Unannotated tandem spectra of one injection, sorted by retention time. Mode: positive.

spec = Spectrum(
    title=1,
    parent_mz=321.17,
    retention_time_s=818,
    ions={
    204.948: 5,
    236.962: 4,
    239.259: 3,
    243.092: 9,
    245.059: 4,
    247.066: 6,
    257.140: 8,
    261.117: 9,
    263.180: 3,
    265.045: 6,
    267.181: 4,
    275.119: 14,
    277.017: 2,
    285.008: 21,
    289.031: 6,
    293.126: 4,
    303.087: 100,
    304.008: 4
}
)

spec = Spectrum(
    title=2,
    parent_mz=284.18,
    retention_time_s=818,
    ions={
    224.235: 2,
    238.011: 4,
    239.071: 100,
    239.977: 2,
    241.164: 2,
    249.083: 4,
    256.081: 6,
    266.083: 31,
    266.978: 30
}
)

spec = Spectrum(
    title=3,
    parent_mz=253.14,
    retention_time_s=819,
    ions={
    137.027: 2,
    143.063: 2,
    153.010: 3,
    177.101: 2,
    179.200: 4,
    188.957: 6,
    193.046: 6,
    195.011: 5,
    197.091: 8,
    207.035: 17,
    209.194: 4,
    211.082: 7,
    217.196: 10,
    220.997: 5,
    225.210: 13,
    234.237: 6,
    235.006: 100,
    236.040: 13
}
)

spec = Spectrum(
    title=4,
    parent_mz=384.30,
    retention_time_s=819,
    ions={
    256.129: 3,
    296.273: 3,
    298.131: 3,
    311.188: 4,
    320.915: 9,
    323.120: 6,
    335.179: 3,
    337.238: 3,
    338.088: 8,
    339.061: 16,
    340.082: 12,
    341.230: 10,
    348.306: 12,
    349.074: 12,
    352.138: 5,
    356.109: 4,
    366.169: 100,
    367.170: 63
}
)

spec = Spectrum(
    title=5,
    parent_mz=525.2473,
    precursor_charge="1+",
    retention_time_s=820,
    ions={
    358.935: 3,
    423.209: 6,
    437.085: 4,
    444.239: 5,
    461.197: 4,
    462.369: 5,
    463.144: 4,
    478.485: 4,
    479.063: 7,
    481.258: 14,
    482.172: 7,
    484.150: 4,
    489.054: 28,
    489.994: 10,
    492.825: 3,
    507.074: 100,
    508.118: 23,
    515.819: 6
}
)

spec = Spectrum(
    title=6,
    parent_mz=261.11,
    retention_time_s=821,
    ions={
    147.064: 6,
    187.092: 4,
    197.178: 6,
    200.131: 11,
    201.182: 12,
    202.235: 7,
    205.132: 4,
    215.063: 17,
    217.035: 16,
    218.095: 4,
    219.052: 29,
    224.940: 4,
    228.950: 4,
    231.087: 6,
    233.078: 100,
    242.169: 6,
    243.066: 81,
    246.125: 4
}
)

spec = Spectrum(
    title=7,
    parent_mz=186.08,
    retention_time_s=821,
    ions={
    59.981: 4,
    88.082: 7,
    125.927: 30,
    127.037: 3,
    130.130: 5,
    137.986: 5,
    140.025: 10,
    142.143: 8,
    144.011: 31,
    145.079: 3,
    153.867: 3,
    156.006: 3,
    158.152: 6,
    167.967: 100,
    169.086: 9
}
)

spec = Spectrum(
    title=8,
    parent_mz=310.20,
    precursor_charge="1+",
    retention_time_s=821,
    ions={
    132.925: 3,
    142.066: 3,
    160.074: 6,
    161.120: 3,
    182.220: 5,
    190.180: 4,
    246.080: 3,
    248.178: 3,
    250.184: 100,
    264.095: 11,
    264.975: 13,
    265.878: 6,
    267.208: 5,
    274.074: 4,
    282.167: 11,
    283.082: 7,
    292.113: 68,
    293.068: 29
}
)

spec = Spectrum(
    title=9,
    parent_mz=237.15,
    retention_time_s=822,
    ions={
    119.129: 4,
    121.024: 5,
    134.971: 6,
    136.938: 4,
    147.189: 4,
    149.079: 6,
    159.051: 96,
    161.100: 6,
    163.027: 10,
    173.043: 11,
    175.060: 5,
    177.046: 49,
    181.006: 32,
    191.076: 17,
    195.103: 8,
    201.059: 11,
    209.066: 8,
    219.031: 100
}
)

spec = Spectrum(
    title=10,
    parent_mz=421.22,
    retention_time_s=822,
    ions={
    292.864: 3,
    333.148: 3,
    339.236: 3,
    349.204: 3,
    357.172: 5,
    359.218: 5,
    361.063: 8,
    367.130: 4,
    372.990: 3,
    375.086: 18,
    376.155: 10,
    377.130: 10,
    385.107: 25,
    388.982: 5,
    392.875: 5,
    393.408: 3,
    403.155: 100,
    404.119: 23
}
)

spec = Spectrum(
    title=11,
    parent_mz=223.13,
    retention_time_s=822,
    ions={
    120.943: 3,
    138.987: 4,
    144.903: 2,
    149.060: 3,
    159.061: 4,
    161.009: 4,
    163.108: 12,
    164.059: 2,
    165.190: 7,
    167.171: 2,
    177.010: 30,
    179.114: 3,
    181.061: 7,
    186.991: 6,
    195.128: 10,
    205.068: 100,
    206.132: 5
}
)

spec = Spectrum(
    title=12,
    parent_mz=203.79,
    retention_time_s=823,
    ions={
    125.958: 74,
    138.014: 9,
    143.048: 14,
    143.973: 6,
    145.130: 10,
    146.991: 10,
    157.038: 11,
    158.160: 10,
    159.037: 15,
    161.137: 29,
    162.029: 15,
    168.008: 34,
    175.076: 35,
    176.066: 45,
    185.051: 25,
    185.998: 100,
    187.042: 11,
    189.200: 10
}
)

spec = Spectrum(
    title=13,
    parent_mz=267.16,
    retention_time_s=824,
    ions={
    153.173: 2,
    185.204: 3,
    195.093: 2,
    203.106: 4,
    205.016: 2,
    207.199: 4,
    208.954: 3,
    210.980: 3,
    221.121: 12,
    222.987: 4,
    225.151: 4,
    231.024: 13,
    235.028: 2,
    237.004: 3,
    239.180: 8,
    249.049: 100,
    249.938: 5
}
)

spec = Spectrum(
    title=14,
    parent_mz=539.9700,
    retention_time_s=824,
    ions={
    268.175: 7,
    284.056: 10,
    286.271: 4,
    414.290: 5,
    477.182: 12,
    479.817: 34,
    485.993: 7,
    494.095: 11,
    495.282: 19,
    496.156: 9,
    503.079: 17,
    504.027: 17,
    505.084: 8,
    507.221: 6,
    516.431: 7,
    521.121: 79,
    522.105: 100,
    523.063: 15
}
)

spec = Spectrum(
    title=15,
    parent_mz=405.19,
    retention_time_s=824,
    ions={
    257.188: 2,
    277.302: 3,
    298.970: 2,
    327.262: 4,
    341.212: 6,
    344.999: 6,
    357.371: 2,
    359.072: 13,
    360.173: 5,
    361.201: 6,
    362.073: 3,
    369.124: 16,
    373.114: 3,
    374.912: 3,
    377.216: 3,
    386.145: 9,
    387.056: 100,
    388.048: 12
}
)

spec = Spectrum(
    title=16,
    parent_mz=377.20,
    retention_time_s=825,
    ions={
    287.109: 2,
    295.265: 3,
    297.256: 4,
    299.209: 4,
    313.160: 7,
    315.271: 4,
    317.133: 8,
    323.132: 4,
    331.177: 21,
    332.184: 5,
    333.149: 6,
    335.192: 3,
    341.013: 21,
    345.015: 6,
    349.026: 2,
    358.203: 12,
    359.061: 100,
    360.046: 15
}
)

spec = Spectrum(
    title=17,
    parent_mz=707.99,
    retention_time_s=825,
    ions={
    412.939: 8,
    531.282: 8,
    589.926: 8,
    619.029: 9,
    628.313: 8,
    629.084: 7,
    643.549: 12,
    645.087: 22,
    648.248: 7,
    654.217: 8,
    663.215: 13,
    664.212: 8,
    671.965: 19,
    672.488: 10,
    689.284: 96,
    690.087: 100,
    690.707: 21,
    691.285: 17
}
)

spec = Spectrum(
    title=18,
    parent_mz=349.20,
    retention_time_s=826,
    ions={
    225.141: 3,
    267.214: 3,
    271.128: 6,
    275.263: 3,
    285.067: 6,
    287.007: 3,
    289.084: 7,
    291.086: 2,
    295.177: 3,
    303.085: 16,
    304.162: 5,
    305.227: 4,
    313.068: 21,
    317.114: 6,
    321.076: 4,
    330.201: 8,
    331.055: 100,
    332.083: 9
}
)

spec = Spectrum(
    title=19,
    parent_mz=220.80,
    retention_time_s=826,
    ions={
    147.132: 5,
    150.916: 3,
    161.052: 12,
    162.104: 3,
    163.093: 12,
    165.017: 5,
    174.021: 4,
    175.101: 15,
    176.119: 8,
    177.137: 11,
    178.109: 7,
    179.092: 12,
    191.978: 11,
    193.106: 15,
    202.044: 82,
    203.025: 100,
    204.014: 11,
    205.169: 3
}
)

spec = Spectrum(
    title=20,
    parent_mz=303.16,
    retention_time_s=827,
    ions={
    177.085: 3,
    204.966: 3,
    219.049: 5,
    225.156: 4,
    239.141: 3,
    243.149: 8,
    245.142: 7,
    247.102: 5,
    257.065: 16,
    258.160: 2,
    258.996: 9,
    261.123: 8,
    267.068: 12,
    271.008: 3,
    275.166: 10,
    284.107: 5,
    285.110: 100,
    286.228: 6
}
)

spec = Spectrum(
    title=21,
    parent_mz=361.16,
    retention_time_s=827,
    ions={
    237.064: 4,
    269.071: 3,
    279.174: 3,
    283.201: 5,
    297.094: 6,
    300.112: 4,
    301.099: 7,
    307.008: 3,
    315.185: 21,
    316.154: 6,
    317.110: 9,
    319.149: 3,
    325.079: 16,
    329.104: 7,
    333.080: 4,
    342.156: 14,
    343.012: 100,
    343.993: 10
}
)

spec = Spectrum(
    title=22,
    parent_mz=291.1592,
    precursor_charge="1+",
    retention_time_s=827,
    ions={
    179.082: 9,
    189.010: 2,
    191.087: 3,
    213.144: 3,
    217.228: 3,
    227.101: 6,
    229.124: 2,
    231.059: 12,
    233.213: 4,
    245.106: 16,
    246.091: 3,
    247.047: 6,
    249.054: 5,
    255.034: 10,
    259.063: 3,
    263.139: 7,
    273.043: 100,
    274.192: 4
}
)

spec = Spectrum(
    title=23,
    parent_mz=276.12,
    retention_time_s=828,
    ions={
    189.898: 4,
    204.165: 12,
    205.205: 11,
    206.149: 3,
    217.125: 7,
    218.040: 11,
    220.087: 6,
    230.166: 23,
    231.029: 6,
    232.062: 14,
    233.091: 18,
    234.035: 11,
    240.064: 7,
    241.044: 4,
    246.302: 5,
    248.271: 18,
    258.104: 100,
    259.030: 8
}
)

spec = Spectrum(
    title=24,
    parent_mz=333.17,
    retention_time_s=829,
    ions={
    191.073: 3,
    201.146: 3,
    241.003: 3,
    245.223: 3,
    269.079: 10,
    271.017: 3,
    273.078: 10,
    287.057: 19,
    288.162: 7,
    289.140: 5,
    291.077: 4,
    297.193: 15,
    301.128: 8,
    303.063: 3,
    305.227: 5,
    314.300: 3,
    315.103: 100,
    316.179: 7
}
)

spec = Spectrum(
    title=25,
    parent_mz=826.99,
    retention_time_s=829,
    ions={
    453.019: 8,
    546.413: 8,
    632.443: 17,
    707.617: 12,
    742.631: 13,
    748.457: 11,
    772.774: 12,
    783.375: 9,
    789.276: 9,
    790.129: 21,
    791.090: 25,
    794.245: 10,
    795.872: 19,
    796.487: 12,
    799.367: 11,
    808.368: 100,
    809.210: 61,
    818.394: 12
}
)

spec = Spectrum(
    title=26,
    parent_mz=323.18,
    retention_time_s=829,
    ions={
    207.067: 2,
    232.796: 2,
    235.059: 15,
    245.150: 5,
    249.018: 3,
    259.214: 6,
    261.146: 5,
    262.950: 3,
    265.149: 3,
    277.025: 15,
    278.014: 4,
    287.132: 16,
    291.164: 2,
    293.246: 2,
    294.189: 2,
    295.229: 4,
    305.138: 100,
    306.066: 6
}
)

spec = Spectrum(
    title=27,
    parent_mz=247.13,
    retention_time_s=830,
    ions={
    138.045: 2,
    147.066: 2,
    177.032: 7,
    182.999: 2,
    187.184: 5,
    189.093: 100,
    191.067: 13,
    200.983: 8,
    203.039: 3,
    205.031: 8,
    211.118: 2,
    219.057: 6,
    229.043: 69,
    230.099: 2
}
)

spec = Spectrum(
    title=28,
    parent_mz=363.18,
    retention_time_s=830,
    ions={
    235.124: 4,
    263.005: 3,
    283.262: 4,
    285.187: 4,
    299.240: 8,
    301.126: 5,
    303.098: 5,
    309.008: 4,
    317.160: 13,
    317.924: 6,
    319.069: 7,
    321.146: 3,
    327.060: 19,
    331.359: 4,
    335.093: 4,
    344.252: 16,
    345.027: 100,
    346.123: 10
}
)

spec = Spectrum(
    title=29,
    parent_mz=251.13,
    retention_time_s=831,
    ions={
    163.149: 2,
    173.055: 3,
    176.805: 2,
    187.080: 5,
    191.049: 6,
    192.993: 3,
    205.060: 10,
    207.023: 3,
    209.046: 5,
    215.069: 5,
    219.010: 2,
    221.077: 3,
    223.014: 4,
    233.063: 100,
    234.058: 3
}
)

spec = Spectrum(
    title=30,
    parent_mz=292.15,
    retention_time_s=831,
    ions={
    190.214: 5,
    219.189: 4,
    220.043: 4,
    232.127: 6,
    233.211: 6,
    245.093: 4,
    246.099: 32,
    247.102: 14,
    248.145: 6,
    249.099: 5,
    249.905: 6,
    256.130: 4,
    260.167: 7,
    264.090: 7,
    271.176: 5,
    273.146: 9,
    274.107: 100,
    275.055: 31
}
)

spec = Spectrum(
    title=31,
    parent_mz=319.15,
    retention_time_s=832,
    ions={
    191.083: 2,
    201.047: 2,
    217.057: 2,
    231.058: 4,
    236.981: 3,
    241.153: 4,
    245.190: 2,
    255.132: 9,
    257.111: 4,
    259.124: 8,
    261.202: 4,
    273.072: 13,
    275.044: 6,
    283.023: 20,
    287.044: 4,
    291.165: 4,
    301.122: 100,
    302.166: 4
}
)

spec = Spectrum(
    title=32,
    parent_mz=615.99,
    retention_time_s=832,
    ions={
    324.263: 16,
    360.156: 6,
    448.197: 5,
    452.048: 8,
    487.579: 11,
    517.381: 6,
    552.910: 7,
    553.485: 8,
    561.144: 5,
    569.197: 7,
    571.243: 11,
    572.366: 8,
    579.040: 21,
    580.027: 19,
    597.170: 100,
    598.188: 68,
    599.219: 11,
    607.394: 6
}
)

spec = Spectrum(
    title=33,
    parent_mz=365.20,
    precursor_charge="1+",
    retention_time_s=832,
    ions={
    202.124: 2,
    223.069: 3,
    283.051: 4,
    287.103: 3,
    301.234: 5,
    303.173: 4,
    305.264: 6,
    311.139: 3,
    319.102: 18,
    320.084: 3,
    321.086: 6,
    329.037: 18,
    330.182: 3,
    332.955: 4,
    337.014: 4,
    346.310: 9,
    347.113: 100,
    348.147: 16
}
)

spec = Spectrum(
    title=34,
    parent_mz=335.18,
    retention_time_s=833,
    ions={
    229.099: 2,
    243.135: 3,
    247.024: 2,
    252.990: 2,
    257.018: 3,
    261.125: 3,
    271.178: 10,
    272.913: 2,
    275.057: 5,
    289.122: 13,
    290.270: 2,
    291.248: 7,
    293.355: 2,
    299.113: 18,
    303.114: 4,
    307.043: 4,
    317.103: 100,
    318.058: 6
}
)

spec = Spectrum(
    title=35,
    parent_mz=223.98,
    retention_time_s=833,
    ions={
    125.045: 13,
    138.947: 100,
    139.932: 9,
    163.091: 12,
    164.086: 6,
    164.996: 11,
    166.030: 4,
    167.107: 8,
    177.067: 11,
    177.986: 8,
    180.924: 8,
    182.882: 9,
    187.090: 4,
    195.083: 5,
    195.858: 4,
    205.058: 51,
    206.083: 31,
    208.173: 4
}
)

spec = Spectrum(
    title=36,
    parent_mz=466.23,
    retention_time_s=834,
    ions={
    344.347: 7,
    344.877: 8,
    363.057: 10,
    385.179: 6,
    402.663: 5,
    403.214: 8,
    407.186: 5,
    419.255: 5,
    420.126: 12,
    421.154: 11,
    422.253: 5,
    430.139: 23,
    430.882: 43,
    434.000: 5,
    437.985: 6,
    447.265: 34,
    448.225: 100,
    449.110: 92
}
)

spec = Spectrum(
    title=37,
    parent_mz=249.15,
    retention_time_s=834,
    ions={
    159.096: 2,
    161.042: 9,
    171.153: 2,
    175.131: 5,
    184.976: 5,
    187.148: 4,
    189.046: 12,
    191.088: 7,
    193.137: 4,
    203.022: 20,
    203.990: 2,
    205.048: 4,
    207.208: 8,
    213.198: 8,
    221.096: 12,
    230.994: 100,
    232.139: 5,
    234.232: 3
}
)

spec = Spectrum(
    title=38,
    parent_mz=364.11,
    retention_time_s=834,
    ions={
    145.082: 7,
    159.149: 11,
    201.063: 21,
    202.170: 9,
    219.140: 13,
    220.135: 7,
    245.216: 7,
    305.207: 7,
    317.163: 11,
    318.199: 8,
    319.190: 17,
    320.207: 9,
    327.096: 10,
    328.146: 8,
    328.970: 25,
    345.060: 47,
    346.128: 100,
    347.035: 60
}
)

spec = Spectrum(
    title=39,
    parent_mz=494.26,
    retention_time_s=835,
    ions={
    172.982: 47,
    190.981: 17,
    258.885: 27,
    277.026: 19,
    362.824: 23,
    422.178: 16,
    430.945: 26,
    432.839: 6,
    448.206: 6,
    449.170: 22,
    450.120: 16,
    451.199: 7,
    458.121: 19,
    459.036: 21,
    465.264: 6,
    466.185: 6,
    476.224: 100,
    477.062: 49
}
)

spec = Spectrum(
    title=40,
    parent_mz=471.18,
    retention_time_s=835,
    ions={
    215.078: 3,
    281.048: 11,
    282.161: 3,
    299.118: 61,
    300.055: 9,
    367.247: 16,
    385.123: 50,
    386.080: 8,
    407.167: 3,
    411.123: 4,
    425.131: 7,
    426.073: 3,
    427.201: 4,
    435.139: 24,
    436.267: 6,
    452.188: 57,
    453.211: 100,
    454.188: 18
}
)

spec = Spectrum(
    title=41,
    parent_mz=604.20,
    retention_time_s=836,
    ions={
    515.359: 7,
    524.319: 12,
    529.189: 10,
    531.304: 5,
    540.179: 6,
    543.359: 5,
    559.220: 9,
    560.281: 13,
    561.386: 5,
    567.289: 6,
    568.110: 20,
    569.103: 17,
    570.869: 7,
    573.104: 7,
    585.198: 57,
    586.145: 100,
    587.217: 29,
    594.868: 7
}
)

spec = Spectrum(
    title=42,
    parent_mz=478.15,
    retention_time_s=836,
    ions={
    351.235: 4,
    396.965: 4,
    414.290: 4,
    415.209: 7,
    416.308: 5,
    417.245: 3,
    432.148: 11,
    433.262: 6,
    434.170: 5,
    435.075: 3,
    441.018: 9,
    442.076: 33,
    443.167: 6,
    447.949: 3,
    455.222: 3,
    459.233: 52,
    459.997: 100,
    461.071: 22
}
)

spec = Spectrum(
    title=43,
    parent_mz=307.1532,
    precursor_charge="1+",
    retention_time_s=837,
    ions={
    219.137: 3,
    225.110: 4,
    228.983: 3,
    243.090: 8,
    245.012: 4,
    247.006: 5,
    249.044: 3,
    260.225: 2,
    261.072: 17,
    262.203: 3,
    263.105: 8,
    265.067: 5,
    271.116: 17,
    277.034: 3,
    278.977: 9,
    288.159: 10,
    289.056: 100,
    289.987: 7
}
)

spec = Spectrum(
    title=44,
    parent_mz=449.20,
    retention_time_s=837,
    ions={
    289.032: 3,
    321.010: 3,
    357.229: 3,
    385.018: 7,
    389.219: 6,
    395.151: 6,
    402.292: 4,
    403.151: 17,
    404.209: 7,
    405.356: 5,
    406.084: 3,
    413.134: 28,
    414.138: 7,
    416.374: 4,
    421.166: 5,
    430.190: 20,
    431.077: 100,
    432.085: 28
}
)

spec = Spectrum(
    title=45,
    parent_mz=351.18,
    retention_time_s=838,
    ions={
    269.133: 4,
    271.137: 2,
    273.137: 4,
    277.235: 2,
    287.106: 10,
    289.262: 5,
    291.201: 5,
    305.047: 14,
    306.210: 5,
    307.144: 5,
    309.084: 3,
    315.123: 21,
    319.097: 2,
    323.079: 4,
    332.208: 5,
    333.077: 100,
    334.138: 12,
    336.042: 2
}
)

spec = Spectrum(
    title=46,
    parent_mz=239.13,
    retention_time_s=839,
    ions={
    136.990: 11,
    138.996: 3,
    153.007: 7,
    155.162: 2,
    161.070: 5,
    178.997: 9,
    180.934: 4,
    193.219: 9,
    197.038: 20,
    203.075: 6,
    211.050: 7,
    221.013: 100
}
)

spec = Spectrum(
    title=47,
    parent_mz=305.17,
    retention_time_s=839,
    ions={
    217.063: 5,
    226.983: 3,
    229.216: 3,
    231.055: 5,
    241.096: 6,
    243.126: 4,
    245.250: 8,
    247.020: 5,
    259.083: 20,
    261.124: 5,
    263.177: 5,
    268.983: 12,
    273.016: 4,
    275.229: 3,
    277.131: 5,
    286.180: 4,
    287.068: 100,
    288.009: 7
}
)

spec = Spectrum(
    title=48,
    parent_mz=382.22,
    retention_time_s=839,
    ions={
    191.211: 3,
    243.961: 3,
    289.030: 2,
    301.999: 3,
    311.244: 3,
    319.179: 13,
    320.156: 3,
    335.972: 11,
    336.987: 21,
    337.801: 6,
    338.319: 6,
    341.079: 2,
    346.101: 7,
    346.653: 5,
    347.190: 14,
    354.144: 3,
    364.106: 100,
    365.131: 48
}
)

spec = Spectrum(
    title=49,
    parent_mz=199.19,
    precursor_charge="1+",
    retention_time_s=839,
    ions={
    80.942: 7,
    84.035: 7,
    94.999: 10,
    95.964: 7,
    96.930: 8,
    107.116: 17,
    108.072: 8,
    111.110: 9,
    121.029: 7,
    147.179: 17,
    149.016: 77,
    152.891: 17,
    157.102: 20,
    157.916: 15,
    163.184: 9,
    171.117: 27,
    180.978: 100,
    182.123: 12
}
)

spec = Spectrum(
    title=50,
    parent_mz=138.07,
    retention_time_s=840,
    ions={
    55.961: 2,
    69.040: 14,
    94.044: 4,
    95.000: 4,
    95.929: 100,
    96.894: 49,
    108.872: 3,
    109.917: 33,
    111.050: 3,
    119.939: 49,
    121.080: 24
}
)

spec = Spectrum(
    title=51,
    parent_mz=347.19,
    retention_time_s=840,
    ions={
    176.963: 2,
    255.131: 2,
    269.113: 5,
    273.134: 3,
    275.179: 3,
    283.096: 7,
    285.039: 5,
    286.994: 7,
    289.158: 3,
    293.253: 2,
    301.077: 18,
    303.172: 11,
    305.270: 4,
    311.187: 20,
    317.046: 2,
    319.095: 8,
    329.020: 100,
    330.158: 8
}
)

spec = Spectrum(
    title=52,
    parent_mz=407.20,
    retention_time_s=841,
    ions={
    279.051: 4,
    307.319: 3,
    315.262: 3,
    317.258: 3,
    319.204: 4,
    333.170: 3,
    343.022: 7,
    345.099: 8,
    347.205: 4,
    361.015: 14,
    362.063: 6,
    363.051: 3,
    371.080: 21,
    375.153: 4,
    379.055: 4,
    389.147: 100,
    390.104: 13,
    398.162: 3
}
)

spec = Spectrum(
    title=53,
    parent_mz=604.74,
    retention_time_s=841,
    ions={
    315.316: 17,
    440.291: 5,
    520.269: 5,
    522.343: 6,
    542.109: 11,
    545.166: 5,
    558.327: 8,
    559.338: 6,
    560.201: 6,
    561.244: 12,
    568.187: 18,
    569.175: 31,
    570.071: 12,
    574.134: 5,
    576.985: 6,
    586.189: 80,
    587.148: 100,
    595.676: 7
}
)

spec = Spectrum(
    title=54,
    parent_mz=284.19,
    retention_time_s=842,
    ions={
    210.165: 4,
    224.048: 4,
    238.052: 4,
    239.039: 100,
    240.031: 6,
    241.161: 4,
    242.261: 3,
    248.198: 3,
    256.086: 3,
    257.300: 2,
    265.013: 3,
    266.067: 31,
    267.024: 24
}
)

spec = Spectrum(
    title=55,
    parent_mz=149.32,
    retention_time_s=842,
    ions={
    72.997: 5,
    92.983: 16,
    94.962: 3,
    103.038: 3,
    104.083: 4,
    104.872: 43,
    106.933: 73,
    107.934: 24,
    112.840: 6,
    121.005: 100,
    122.113: 12,
    127.125: 4,
    130.948: 58
}
)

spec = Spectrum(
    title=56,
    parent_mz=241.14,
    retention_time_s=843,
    ions={
    163.150: 2,
    180.991: 10,
    185.104: 4,
    195.009: 11,
    196.095: 4,
    196.920: 7,
    198.216: 4,
    199.071: 8,
    205.119: 9,
    209.224: 2,
    213.173: 15,
    221.133: 2,
    223.024: 100,
    224.145: 8
}
)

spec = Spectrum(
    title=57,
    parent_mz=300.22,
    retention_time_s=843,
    ions={
    155.958: 3,
    174.037: 6,
    226.109: 36,
    240.148: 100,
    256.154: 2,
    272.075: 2,
    282.000: 25,
    282.974: 6
}
)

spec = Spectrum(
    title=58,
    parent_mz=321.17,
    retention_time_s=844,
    ions={
    193.058: 2,
    208.962: 2,
    219.268: 2,
    223.106: 3,
    243.150: 5,
    249.178: 2,
    251.060: 2,
    257.174: 6,
    261.038: 4,
    265.114: 3,
    275.115: 15,
    277.074: 3,
    279.145: 3,
    285.149: 17,
    289.143: 2,
    293.213: 3,
    303.058: 100,
    304.084: 5
}
)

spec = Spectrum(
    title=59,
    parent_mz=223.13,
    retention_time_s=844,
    ions={
    135.121: 3,
    138.916: 6,
    145.080: 3,
    149.010: 10,
    159.107: 4,
    163.065: 22,
    165.086: 7,
    167.069: 4,
    177.012: 36,
    179.164: 4,
    180.060: 3,
    181.131: 11,
    187.191: 5,
    191.033: 3,
    195.026: 18,
    204.988: 100,
    208.235: 3,
    223.131: 17
}
)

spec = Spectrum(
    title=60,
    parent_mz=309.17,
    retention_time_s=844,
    ions={
    208.930: 3,
    220.960: 2,
    225.100: 3,
    227.020: 3,
    239.171: 3,
    245.109: 4,
    247.158: 3,
    249.128: 6,
    263.112: 15,
    264.099: 6,
    265.028: 4,
    266.838: 3,
    273.099: 13,
    277.033: 3,
    281.130: 8,
    290.263: 7,
    291.034: 100,
    291.991: 8
}
)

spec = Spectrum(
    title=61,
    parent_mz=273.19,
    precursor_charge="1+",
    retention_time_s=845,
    ions={
    128.945: 2,
    138.053: 5,
    145.974: 5,
    147.014: 5,
    162.049: 3,
    180.070: 3,
    199.130: 2,
    209.247: 3,
    211.137: 3,
    212.053: 15,
    213.127: 100,
    214.070: 2,
    227.048: 16,
    229.148: 2,
    231.196: 9,
    237.024: 4,
    245.089: 8,
    255.014: 52
}
)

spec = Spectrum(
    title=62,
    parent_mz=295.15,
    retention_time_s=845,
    ions={
    207.126: 3,
    216.991: 6,
    221.106: 5,
    225.025: 6,
    231.001: 7,
    233.216: 5,
    235.199: 10,
    237.100: 12,
    249.060: 16,
    251.232: 9,
    252.194: 3,
    253.289: 3,
    259.113: 18,
    263.082: 4,
    267.077: 10,
    276.168: 4,
    277.029: 100,
    278.217: 6
}
)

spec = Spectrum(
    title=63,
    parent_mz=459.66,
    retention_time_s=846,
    ions={
    331.116: 6,
    371.153: 3,
    395.359: 5,
    397.130: 10,
    399.013: 4,
    401.117: 4,
    413.170: 8,
    414.080: 11,
    415.095: 11,
    416.275: 6,
    423.186: 14,
    423.993: 12,
    432.299: 4,
    441.066: 100,
    442.103: 48,
    442.673: 4,
    443.310: 5,
    451.239: 4
}
)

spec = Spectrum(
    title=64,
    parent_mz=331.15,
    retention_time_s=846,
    ions={
    211.055: 2,
    229.186: 3,
    243.074: 3,
    257.125: 2,
    267.130: 6,
    269.160: 4,
    271.232: 5,
    275.030: 3,
    285.130: 11,
    285.967: 2,
    287.014: 4,
    289.075: 5,
    295.084: 9,
    303.179: 4,
    313.144: 100,
    314.107: 7
}
)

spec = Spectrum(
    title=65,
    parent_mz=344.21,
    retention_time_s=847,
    ions={
    129.928: 3,
    147.993: 5,
    212.087: 3,
    212.980: 2,
    217.912: 3,
    284.210: 100,
    298.164: 20,
    299.121: 3,
    326.105: 13,
    326.986: 5
}
)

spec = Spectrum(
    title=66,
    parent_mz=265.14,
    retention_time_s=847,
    ions={
    177.117: 2,
    181.001: 2,
    183.157: 3,
    187.076: 7,
    190.995: 3,
    201.141: 4,
    204.973: 7,
    206.932: 4,
    208.923: 3,
    210.991: 2,
    221.120: 4,
    223.047: 4,
    229.112: 8,
    233.098: 3,
    235.187: 2,
    237.061: 12,
    247.058: 100,
    247.785: 4
}
)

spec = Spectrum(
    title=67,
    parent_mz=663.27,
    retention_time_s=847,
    ions={
    373.245: 13,
    474.288: 4,
    510.249: 8,
    583.126: 4,
    587.187: 6,
    601.314: 6,
    609.027: 4,
    613.121: 16,
    617.506: 9,
    619.204: 10,
    627.180: 27,
    628.086: 9,
    630.668: 5,
    631.222: 58,
    644.498: 4,
    645.121: 100,
    645.986: 13,
    653.965: 10
}
)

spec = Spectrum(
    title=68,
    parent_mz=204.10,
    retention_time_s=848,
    ions={
    123.934: 2,
    125.960: 47,
    138.047: 10,
    142.008: 3,
    144.018: 10,
    146.961: 9,
    148.085: 5,
    156.086: 2,
    158.197: 9,
    161.180: 2,
    162.195: 11,
    163.132: 4,
    167.919: 28,
    172.068: 3,
    176.003: 72,
    185.957: 100,
    187.142: 9,
    189.161: 6
}
)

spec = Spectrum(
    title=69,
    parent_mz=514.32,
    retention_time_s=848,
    ions={
    214.985: 10,
    347.216: 3,
    387.177: 3,
    415.236: 3,
    451.177: 6,
    452.442: 4,
    453.272: 7,
    454.223: 4,
    468.137: 6,
    469.206: 7,
    470.127: 10,
    471.329: 4,
    478.131: 10,
    479.113: 72,
    486.168: 6,
    496.101: 64,
    497.040: 100,
    505.321: 7
}
)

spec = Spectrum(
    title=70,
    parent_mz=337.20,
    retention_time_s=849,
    ions={
    245.071: 2,
    248.961: 2,
    273.219: 6,
    275.151: 3,
    277.199: 7,
    283.055: 3,
    291.135: 14,
    291.997: 4,
    293.134: 3,
    301.083: 20,
    302.114: 2,
    305.152: 5,
    309.217: 5,
    319.114: 100,
    320.084: 7
}
)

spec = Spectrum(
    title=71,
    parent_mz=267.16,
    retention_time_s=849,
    ions={
    155.139: 2,
    171.004: 2,
    189.084: 2,
    205.222: 4,
    207.117: 11,
    209.131: 7,
    211.111: 5,
    221.106: 12,
    222.058: 3,
    222.998: 18,
    225.231: 8,
    231.092: 17,
    235.038: 3,
    239.189: 8,
    249.065: 100,
    250.080: 4
}
)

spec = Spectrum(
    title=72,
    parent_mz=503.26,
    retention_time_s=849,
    ions={
    329.102: 3,
    373.151: 3,
    385.042: 3,
    413.197: 4,
    421.213: 3,
    423.139: 4,
    439.043: 4,
    441.146: 7,
    442.157: 3,
    449.131: 4,
    457.143: 12,
    459.274: 14,
    467.001: 18,
    468.308: 4,
    470.255: 3,
    475.103: 4,
    485.092: 100,
    486.205: 13
}
)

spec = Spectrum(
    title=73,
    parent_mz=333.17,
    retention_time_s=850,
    ions={
    218.955: 2,
    243.067: 2,
    251.161: 3,
    255.109: 5,
    259.240: 3,
    269.126: 7,
    271.031: 4,
    273.079: 8,
    275.070: 3,
    277.102: 4,
    287.137: 26,
    288.026: 2,
    289.202: 5,
    291.096: 2,
    297.044: 24,
    302.997: 2,
    305.195: 3,
    315.044: 100
}
)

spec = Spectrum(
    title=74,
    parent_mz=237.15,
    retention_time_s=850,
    ions={
    132.970: 3,
    135.036: 4,
    148.946: 4,
    159.098: 11,
    163.090: 5,
    173.032: 6,
    177.038: 14,
    179.123: 4,
    180.997: 7,
    191.012: 32,
    192.086: 6,
    193.015: 10,
    195.076: 11,
    201.003: 12,
    205.205: 4,
    209.101: 12,
    219.029: 100,
    220.032: 2
}
)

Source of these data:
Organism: Spheciospongia vesparium
Instrument: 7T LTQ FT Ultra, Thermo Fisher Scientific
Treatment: inhalant reef water
Setting: near-shore hard bottom reef
Method: reverse phase LC, positive ESI, FT-ICR
Material: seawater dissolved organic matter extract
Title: MetaboLights MTBLS281 - GNPS Sponge exhalent seawater contains a unique chemical profile of dissolved organic matter
